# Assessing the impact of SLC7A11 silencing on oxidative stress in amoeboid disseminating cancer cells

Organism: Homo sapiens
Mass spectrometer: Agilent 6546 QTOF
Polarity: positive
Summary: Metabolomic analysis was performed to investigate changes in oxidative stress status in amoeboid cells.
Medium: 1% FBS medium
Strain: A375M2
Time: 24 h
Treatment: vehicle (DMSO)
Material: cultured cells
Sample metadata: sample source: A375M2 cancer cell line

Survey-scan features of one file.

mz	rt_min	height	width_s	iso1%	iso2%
169.096	8.16	1.5e4	7	-	-
267.090	8.16	1.4e4	18	-	-
410.096	8.16	1.1e4	19	-	-
633.058	8.16	9.4e3	19	-	-
471.203	8.16	9.0e3	7	-	-
259.106	8.16	8.7e3	10	-	-
433.531	8.16	7.9e3	6	-	-
354.163	8.16	6.9e3	8	-	-
162.021	8.16	6.3e3	17	-	-
1065.198	8.16	5.9e3	17	-	-
183.112	8.16	5.2e3	4	-	-
1217.186	8.16	4.8e3	12	-	-
561.193	8.18	8.8e3	13	-	-
537.182	8.18	8.6e3	14	36	-
266.184	8.18	6.2e3	4	-	-
577.177	8.18	5.0e3	11	-	-
904.213	8.19	2.4e4	18	-	-
153.065	8.19	1.0e4	15	-	-
259.036	8.19	7.9e3	10	-	-
156.010	8.19	7.4e3	16	-	-
1317.363	8.19	6.5e3	14	-	-
312.048	8.19	6.4e3	19	-	-
906.210	8.19	5.2e3	16	-	-
376.114	8.21	2.5e4	15	-	-
230.046	8.21	2.2e4	15	-	-
1297.893	8.21	1.8e4	6	29	-
1513.454	8.21	1.5e4	7	127	-
433.409	8.21	1.4e4	15	26	-
202.081	8.21	1.1e4	10	-	-
107.059	8.21	9.7e3	14	-	-
433.433	8.21	9.7e3	16	46	-
1300.394	8.21	9.4e3	9	-	-
433.484	8.21	9.3e3	16	-	-
185.037	8.21	7.9e3	16	-	-
433.534	8.21	7.5e3	14	-	-
114.000	8.21	7.3e3	15	-	-
433.508	8.21	6.9e3	15	-	-
211.069	8.21	6.7e3	6	-	-
145.059	8.21	6.6e3	15	-	-
433.572	8.21	6.3e3	10	71	-
188.036	8.21	6.1e3	14	-	-
1532.926	8.21	5.8e3	12	96	-
433.739	8.21	5.2e3	17	103	-
1308.378	8.21	5.1e3	13	162	-
184.041	8.23	3.3e4	16	-	-
130.049	8.23	3.1e4	16	-	-
258.089	8.23	2.0e4	16	-	-
1473.355	8.23	1.9e4	15	67	-
340.093	8.23	1.8e4	16	23	-
313.083	8.23	1.8e4	16	25	-
768.531	8.23	1.8e4	8	49	-
128.033	8.23	1.5e4	16	-	-
142.031	8.23	1.4e4	16	-	-
129.065	8.23	1.3e4	14	-	-
1298.893	8.23	1.2e4	7	195	-
233.057	8.23	1.0e4	17	-	-
1515.454	8.23	8.9e3	9	-	-
187.052	8.23	8.2e3	15	-	-
1602.437	8.23	7.7e3	13	42	-
867.325	8.23	7.0e3	14	-	-
179.047	8.23	6.2e3	15	-	-
213.068	8.23	5.9e3	15	-	-
1602.935	8.23	5.6e3	13	-	-
433.689	8.23	5.4e3	14	-	-
1404.845	8.23	5.4e3	14	-	-
433.801	8.23	5.4e3	13	-	-
433.746	8.23	5.4e3	10	-	-
1601.438	8.23	5.2e3	13	124	-
433.722	8.23	5.1e3	13	-	-
433.783	8.23	5.0e3	11	-	-
239.083	8.24	1.6e4	16	-	-
259.073	8.24	1.6e4	16	-	-
1336.341	8.24	1.1e4	16	70	31
1320.371	8.24	1.0e4	16	56	-
433.460	8.24	9.1e3	16	-	-
1385.373	8.24	8.1e3	14	110	-
181.059	8.24	7.5e3	18	-	-
332.106	8.24	5.8e3	16	-	-
229.062	8.24	5.7e3	14	-	-
172.041	8.24	4.9e3	16	-	-
441.329	8.26	2.5e4	5	38	-
905.211	8.26	1.3e4	17	-	-
473.085	8.26	1.0e4	19	-	-
510.173	8.26	9.4e3	5	-	-
231.042	8.26	8.3e3	16	-	-
247.073	8.26	8.1e3	18	-	-
890.242	8.26	7.0e3	14	-	-
108.043	8.26	6.8e3	17	-	-
329.075	8.26	6.6e3	17	-	-
433.587	8.26	6.5e3	15	-	-
112.020	8.26	6.4e3	15	-	-
828.256	8.26	6.3e3	5	-	-
136.038	8.26	6.3e3	18	-	-
102.054	8.26	5.9e3	20	-	-
339.200	8.26	5.8e3	7	-	-
257.075	8.26	5.3e3	16	-	-
433.818	8.26	5.2e3	12	-	-
369.210	8.28	2.3e4	8	34	-
433.382	8.28	2.2e4	16	-	-
1063.206	8.28	1.7e4	18	48	-
1042.229	8.28	1.5e4	17	57	-
214.032	8.28	1.1e4	17	-	-
361.104	8.28	1.1e4	15	-	-
438.091	8.28	1.0e4	18	-	-
709.938	8.28	9.1e3	6	-	-
463.190	8.28	9.0e3	7	-	-
433.444	8.28	6.0e3	15	-	-
1079.173	8.29	2.5e4	18	44	-
1335.339	8.29	1.8e4	16	-	-
160.041	8.29	1.7e4	17	-	-
1495.332	8.29	7.1e3	16	-	-
709.796	8.29	5.3e3	9	-	-
326.076	8.31	1.1e4	21	-	-
1511.301	8.31	1.1e4	16	77	49
183.057	8.31	8.1e3	8	-	-
398.097	8.31	7.3e3	18	-	-
724.504	8.31	7.0e3	5	-	-
1255.140	8.31	5.3e3	6	-	-
197.988	8.33	1.9e4	19	-	-
521.304	8.33	1.8e4	6	35	-
362.757	8.33	1.1e4	7	56	-
476.208	8.33	1.1e4	6	-	-
536.266	8.33	1.1e4	5	21	-
909.224	8.33	1.1e4	9	41	-
294.104	8.33	1.1e4	9	-	-
353.216	8.33	9.7e3	5	-	-
1101.150	8.33	9.3e3	9	61	38
144.064	8.33	7.8e3	7	-	-
1117.118	8.33	7.8e3	7	-	-
1085.186	8.33	7.2e3	7	-	-
342.040	8.33	6.6e3	10	-	-
1217.190	8.33	5.3e3	8	-	-
258.168	8.34	2.4e4	9	18	-
477.099	8.34	2.3e4	5	27	-
631.069	8.34	1.4e4	9	40	-
684.992	8.34	1.2e4	6	-	-
823.007	8.34	1.2e4	9	-	-
653.060	8.34	1.1e4	8	36	-
257.055	8.34	9.1e3	5	-	-
228.082	8.34	7.7e3	4	-	-
925.189	8.34	7.3e3	10	-	-
531.166	8.34	6.1e3	7	-	-
860.955	8.34	6.0e3	5	-	-
141.101	8.34	5.6e3	5	-	-
725.169	8.34	5.2e3	7	-	-
281.108	8.34	5.1e3	4	-	-
269.109	8.34	5.1e3	8	-	-
396.257	8.36	2.0e4	8	24	-
669.024	8.36	1.5e4	5	-	-
844.983	8.36	7.6e3	6	-	-
493.064	8.36	7.4e3	5	-	-
499.079	8.36	7.3e3	4	-	-
691.008	8.36	5.3e3	7	-	-
342.998	8.36	5.0e3	7	-	-
675.041	8.36	5.0e3	5	-	-
198.939	8.38	1.7e4	19	-	-
297.140	8.38	1.2e4	7	-	-
200.928	8.38	6.8e3	21	-	-
121.990	8.38	5.6e3	33	-	-
102.090	8.39	2.8e4	13	-	-
123.116	8.39	1.8e4	16	-	-
397.303	8.39	1.3e4	6	-	-
295.138	8.39	1.2e4	7	-	-
469.359	8.39	1.1e4	6	-	-
727.513	8.39	1.1e4	5	-	-
109.942	8.39	9.6e3	18	-	-
327.152	8.39	8.7e3	6	-	-
848.598	8.39	6.9e3	8	124	-
321.150	8.39	5.8e3	9	-	-
126.127	8.39	5.1e3	14	-	-
298.094	8.41	3.0e4	7	18	11
768.531	8.41	1.8e4	6	63	-
406.782	8.41	1.1e4	16	57	-
727.801	8.41	1.0e4	7	-	-
140.949	8.41	9.9e3	19	-	-
246.933	8.41	9.3e3	18	-	-
727.657	8.41	9.0e3	7	-	-
119.034	8.41	8.8e3	6	-	-
727.948	8.41	8.7e3	7	-	-
235.117	8.41	8.1e3	10	-	-
302.890	8.41	6.6e3	18	-	-
390.245	8.41	6.1e3	5	-	-
372.869	8.41	6.0e3	47	-	-
158.968	8.41	5.6e3	16	-	-
345.235	8.41	5.4e3	7	-	-
102.925	8.43	3.0e4	17	-	-
116.940	8.43	2.7e4	17	-	-
428.826	8.43	2.0e4	18	-	-
848.764	8.43	8.9e3	7	98	-
849.093	8.43	6.2e3	5	-	-
102.942	8.43	5.6e3	18	-	-
351.910	8.43	5.4e3	12	-	-
144.101	8.44	1.7e4	10	-	-
136.930	8.44	9.5e3	16	-	-
230.889	8.44	8.4e3	16	-	-
453.278	8.44	7.8e3	6	-	-
229.153	8.44	6.5e3	13	-	-
232.162	8.46	3.3e4	6	-	-
298.868	8.46	1.7e4	17	-	-
218.908	8.46	6.6e3	8	-	-
710.504	8.46	6.3e3	5	-	-
727.516	8.46	6.1e3	4	-	-
604.788	8.46	5.3e3	15	-	-
504.344	8.48	2.8e4	11	28	-
828.083	8.48	2.6e4	6	50	-
710.073	8.48	2.3e4	6	-	-
709.931	8.48	2.2e4	8	-	-
827.916	8.48	1.9e4	6	153	-
724.504	8.48	1.7e4	5	49	-
709.787	8.48	1.5e4	6	-	-
578.362	8.48	1.5e4	14	37	-
180.929	8.48	1.4e4	19	23	-
993.700	8.48	1.1e4	5	-	-
993.497	8.48	1.1e4	7	-	-
993.906	8.48	7.7e3	6	-	-
827.746	8.48	7.4e3	9	-	-
541.344	8.48	5.9e3	6	-	-
566.841	8.48	5.7e3	16	-	-
834.410	8.48	5.5e3	4	-	-
278.904	8.48	5.5e3	17	-	-
390.879	8.49	3.2e4	18	-	-
828.417	8.49	1.9e4	6	-	-
710.217	8.49	1.4e4	6	-	-
469.005	8.49	1.3e4	18	-	-
710.363	8.49	1.0e4	6	-	-
709.644	8.49	7.2e3	9	-	-
295.091	8.49	7.2e3	8	-	-
993.295	8.49	6.2e3	6	-	-
993.894	8.49	5.8e3	5	-	-
376.890	8.49	5.6e3	20	-	-
218.910	8.49	5.3e3	13	-	-
320.850	8.49	5.0e3	19	-	-
335.241	8.51	1.4e4	5	-	-
275.108	8.51	1.2e4	11	-	-
410.816	8.51	5.6e3	16	-	-
868.547	8.53	2.6e4	6	48	17
434.777	8.53	1.7e4	6	64	-
218.888	8.53	1.0e4	22	-	-
117.930	8.53	1.0e4	16	-	-
438.268	8.53	9.4e3	5	31	-
374.902	8.53	9.0e3	18	-	-
460.249	8.53	8.9e3	6	-	-
156.064	8.53	8.1e3	18	-	-
450.807	8.53	7.2e3	16	-	-
565.311	8.53	7.0e3	9	39	-
745.520	8.53	5.9e3	6	-	-
328.268	8.53	5.8e3	14	-	-
209.090	8.54	3.2e4	22	-	-
255.095	8.54	2.4e4	19	-	-
249.155	8.54	2.2e4	5	-	-
351.241	8.54	2.1e4	13	61	-
214.926	8.54	1.4e4	6	-	-
218.938	8.54	1.1e4	18	-	-
548.371	8.54	1.0e4	9	70	-
234.157	8.54	7.3e3	10	-	-
869.611	8.54	6.8e3	6	-	-
126.935	8.54	6.8e3	16	-	-
239.965	8.54	6.6e3	17	-	-
334.726	8.54	6.6e3	9	44	-
193.137	8.54	5.5e3	14	-	-
237.083	8.54	5.3e3	4	-	-
293.042	8.56	2.4e4	16	-	-
445.633	8.56	2.2e4	5	62	-
412.860	8.56	1.8e4	65	-	-
155.080	8.56	1.8e4	7	-	-
408.167	8.56	7.7e3	5	-	-
490.985	8.56	7.3e3	16	-	-
282.891	8.56	6.9e3	16	-	-
340.744	8.56	6.8e3	4	59	-
456.790	8.56	6.3e3	4	-	-
745.666	8.56	5.5e3	8	-	-
376.772	8.56	5.5e3	4	-	-
504.846	8.58	1.9e4	11	-	-
295.126	8.58	1.1e4	5	-	-
336.565	8.58	1.0e4	7	-	-
745.530	8.58	5.6e3	6	-	-
848.924	8.59	2.3e4	6	-	-
1051.707	8.59	1.6e4	6	54	32
727.936	8.59	1.3e4	5	-	-
727.794	8.59	1.2e4	6	-	-
852.921	8.59	1.1e4	5	-	-
849.257	8.59	1.1e4	7	-	-
912.572	8.59	1.1e4	5	51	-
848.757	8.59	1.0e4	7	171	-
1018.502	8.59	5.3e3	8	-	-
848.582	8.59	5.0e3	5	-	-
705.936	8.61	3.0e4	5	-	-
987.905	8.61	2.5e4	6	42	-
706.512	8.61	2.5e4	5	-	-
823.255	8.61	1.9e4	5	-	-
706.651	8.61	1.9e4	4	-	-
617.946	8.61	1.4e4	5	-	-
705.792	8.61	1.4e4	5	59	-
1007.682	8.61	1.3e4	5	41	-
133.075	8.61	1.3e4	4	-	-
852.751	8.61	1.1e4	4	86	-
829.912	8.61	1.0e4	5	70	-
1334.882	8.61	1.0e4	7	79	35
617.820	8.61	1.0e4	5	-	-
987.706	8.61	1.0e4	5	-	-
1023.098	8.61	9.1e3	5	-	-
1023.494	8.61	8.8e3	5	-	-
1018.511	8.61	8.5e3	5	-	-
728.081	8.61	8.4e3	5	-	-
853.249	8.61	7.6e3	4	-	-
1234.881	8.61	7.6e3	5	-	-
1030.891	8.61	7.4e3	4	-	-
859.413	8.61	7.4e3	4	-	-
1018.303	8.61	6.5e3	5	-	-
992.496	8.61	6.4e3	4	-	-
1027.692	8.61	6.2e3	4	-	-
849.594	8.61	6.0e3	6	-	-
995.701	8.61	6.0e3	5	-	-
1018.706	8.61	5.8e3	6	-	-
1018.906	8.61	5.5e3	7	-	-
1240.627	8.61	5.4e3	4	-	-
1235.641	8.61	5.2e3	4	-	-
988.507	8.63	2.9e4	6	-	-
988.708	8.63	1.9e4	5	-	-
706.507	8.63	1.8e4	5	-	-
1023.302	8.63	9.9e3	5	-	-
1235.129	8.63	8.1e3	5	-	-
859.401	8.63	7.9e3	5	-	-
992.702	8.63	6.8e3	4	-	-
995.691	8.63	6.3e3	5	-	-
859.242	8.63	5.9e3	4	-	-
992.298	8.63	5.5e3	4	-	-
1235.380	8.63	5.5e3	5	-	-
1023.707	8.63	5.4e3	4	-	-
252.863	8.64	1.2e4	36	-	-
1030.693	8.64	5.0e3	6	-	-
450.115	8.66	1.8e4	7	28	-
613.013	8.66	1.5e4	14	-	-
461.958	8.66	1.4e4	15	-	-
202.923	8.66	1.3e4	52	-	-
455.941	8.66	9.1e3	11	-	-
110.974	8.66	6.9e3	19	-	-
326.866	8.66	5.7e3	24	-	-
299.059	8.68	1.8e4	21	-	-
242.915	8.68	1.8e4	19	-	-
150.039	8.68	1.6e4	14	-	-
124.060	8.68	1.2e4	15	-	-
246.024	8.68	1.1e4	15	-	-
597.036	8.68	1.0e4	14	-	-
409.940	8.68	7.8e3	15	-	-
399.987	8.68	7.6e3	13	-	-
112.045	8.68	7.5e3	13	-	-
764.952	8.68	7.1e3	14	-	-
243.046	8.68	6.5e3	5	-	-
214.037	8.68	6.4e3	12	-	-
264.897	8.68	6.4e3	9	-	-
440.859	8.68	6.1e3	16	-	-
154.070	8.68	5.6e3	14	-	-
513.083	8.68	5.2e3	12	47	58
276.019	8.69	2.1e4	14	33	-
377.994	8.69	1.7e4	15	33	31
383.127	8.69	1.5e4	13	-	-
198.059	8.69	1.5e4	13	22	-
164.088	8.69	1.4e4	17	-	-
551.043	8.69	1.1e4	14	-	-
375.982	8.69	8.8e3	14	-	-
353.099	8.69	8.5e3	14	-	-
613.896	8.69	8.1e3	15	-	-
200.019	8.69	7.3e3	13	-	-
111.028	8.69	6.4e3	12	-	-
214.014	8.69	6.3e3	14	-	-
607.880	8.69	5.7e3	15	-	-
394.851	8.69	5.2e3	45	-	-
140.069	8.71	3.2e4	14	-	-
197.127	8.71	1.5e4	5	-	-
629.396	8.71	1.4e4	7	34	-
591.914	8.71	1.1e4	15	-	-
110.014	8.71	6.7e3	13	-	-
378.006	8.71	6.3e3	6	36	-
179.050	8.71	6.3e3	11	-	-
390.962	8.71	5.0e3	14	-	-
337.134	8.73	2.1e4	11	19	-
358.003	8.73	1.6e4	14	16	-
100.027	8.73	1.3e4	13	-	-
124.997	8.73	1.3e4	14	-	-
1013.514	8.73	1.0e4	11	-	-
723.941	8.73	1.0e4	8	-	-
136.006	8.73	9.4e3	14	-	-
723.799	8.73	7.3e3	11	-	-
1012.916	8.73	6.6e3	10	53	-
167.995	8.73	5.8e3	13	-	-
141.038	8.73	5.8e3	13	-	-
559.260	8.73	5.5e3	4	-	-
277.019	8.73	5.5e3	12	-	-
396.879	8.73	5.0e3	14	-	-
547.952	8.74	2.0e4	11	-	-
742.971	8.74	1.8e4	13	25	-
120.011	8.74	1.6e4	14	-	-
585.898	8.74	1.4e4	14	-	-
724.085	8.74	1.1e4	8	-	-
724.226	8.74	7.5e3	8	-	-
571.909	8.74	6.9e3	14	-	-
726.993	8.74	6.6e3	13	49	52
530.065	8.74	6.2e3	12	-	-
164.001	8.76	2.8e4	14	11	-
